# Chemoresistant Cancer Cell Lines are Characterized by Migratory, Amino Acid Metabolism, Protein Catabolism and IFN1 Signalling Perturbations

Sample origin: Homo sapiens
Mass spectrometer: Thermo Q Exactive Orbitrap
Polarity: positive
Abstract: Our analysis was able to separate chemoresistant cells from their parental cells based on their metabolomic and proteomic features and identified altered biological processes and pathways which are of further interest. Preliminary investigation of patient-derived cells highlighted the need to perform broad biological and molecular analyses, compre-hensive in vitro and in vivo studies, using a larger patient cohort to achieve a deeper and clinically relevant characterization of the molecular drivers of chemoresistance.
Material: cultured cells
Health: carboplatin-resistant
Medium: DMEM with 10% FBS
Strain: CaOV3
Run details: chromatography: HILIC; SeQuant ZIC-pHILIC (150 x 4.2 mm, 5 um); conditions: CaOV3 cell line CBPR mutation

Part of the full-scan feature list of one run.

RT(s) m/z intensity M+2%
227 562.4495 6.0e6 -
228 207.1592 6.9e7 2
228 224.1857 5.3e7 -
229 340.2595 1.6e7 -
230 400.3421 1.5e8 -
230 522.3557 7.4e6 -
231 398.3265 4.4e7 -
233 335.1059 1.8e8 4
233 160.0427 5.5e7 4
233 176.0706 1.9e7 -
233 340.7612 7.2e6 -
234 352.1324 7.3e7 5
234 357.0877 6.9e6 -
235 373.3141 1.6e7 -
235 496.3402 9.8e6 -
238 172.0969 1.1e7 -
238 370.2950 8.0e6 -
239 372.3108 6.4e7 -
243 558.4541 1.6e8 7
243 557.4575 3.9e7 -
249 309.1268 2.2e7 -
249 413.3069 8.4e6 -
249 448.3444 7.5e6 -
251 220.1908 1.1e7 -
255 344.2794 8.5e6 -
255 167.1432 6.4e6 -
255 203.1643 5.7e6 -
256 185.1538 1.1e7 -
259 430.3336 1.3e7 -
262 585.4890 3.2e7 -
263 586.4857 1.3e8 8
266 470.3702 1.6e7 5
268 340.2595 1.1e7 -
269 244.2014 2.4e7 -
269 180.1020 1.6e7 -
269 274.1075 7.2e6 -
270 352.1324 2.4e7 -
270 240.1231 1.8e7 -
270 176.0744 1.1e7 -
270 528.1801 9.9e6 -
270 256.1757 9.8e6 -
270 239.1492 9.3e6 -
270 446.3287 7.2e6 -
270 202.0865 6.0e6 -
271 204.1232 4.1e7 -
271 425.1378 2.7e7 6
271 599.4019 2.0e7 -
271 238.1075 1.8e7 -
271 515.1702 1.1e7 -
271 236.1857 1.1e7 -
271 243.1340 9.1e6 -
271 252.1442 8.6e6 -
271 226.1075 7.9e6 -
271 219.1592 6.8e6 -
271 217.1072 6.2e6 -
271 235.1179 5.6e6 -
271 227.1755 1.0e8 10
271 194.0814 4.2e7 -
271 458.1228 1.7e7 -
271 195.1229 8.7e6 -
274 456.1261 1.7e8 -
279 376.3421 8.5e6 -
279 481.2119 6.8e6 6
281 192.0691 1.8e7 5
285 373.2332 1.1e8 3
285 615.4035 6.2e6 -
286 349.2644 6.2e6 -
291 212.0952 8.6e7 -
293 246.1700 8.2e7 -
293 171.1130 7.6e6 -
293 213.0990 6.3e6 -
312 114.0915 5.8e7 -
312 160.0758 1.7e7 -
313 118.0864 8.7e6 -
321 192.0690 7.6e6 -
326 144.9823 4.1e8 44
326 237.9112 2.2e7 -
326 105.9537 9.0e6 -
326 194.8859 6.6e6 -
330 103.9555 2.0e7 -
331 192.8877 6.6e6 -
334 233.9149 1.1e8 -
334 235.9130 9.6e7 -
334 322.8474 5.1e7 -
337 246.1700 6.3e7 -
339 353.1164 1.5e7 -
339 234.9190 5.9e6 -
340 123.0554 9.2e7 -
353 324.8456 6.5e7 -
353 326.8438 3.1e7 -
367 502.7115 1.2e7 -
368 411.7802 1.6e7 -
369 413.7784 3.0e7 67
375 417.7749 6.1e6 -
388 504.7097 1.1e7 -
396 185.1538 7.4e6 -
420 387.2489 7.3e6 -
423 453.3438 3.8e8 4
423 679.5110 1.9e8 10
423 470.3703 1.2e8 5
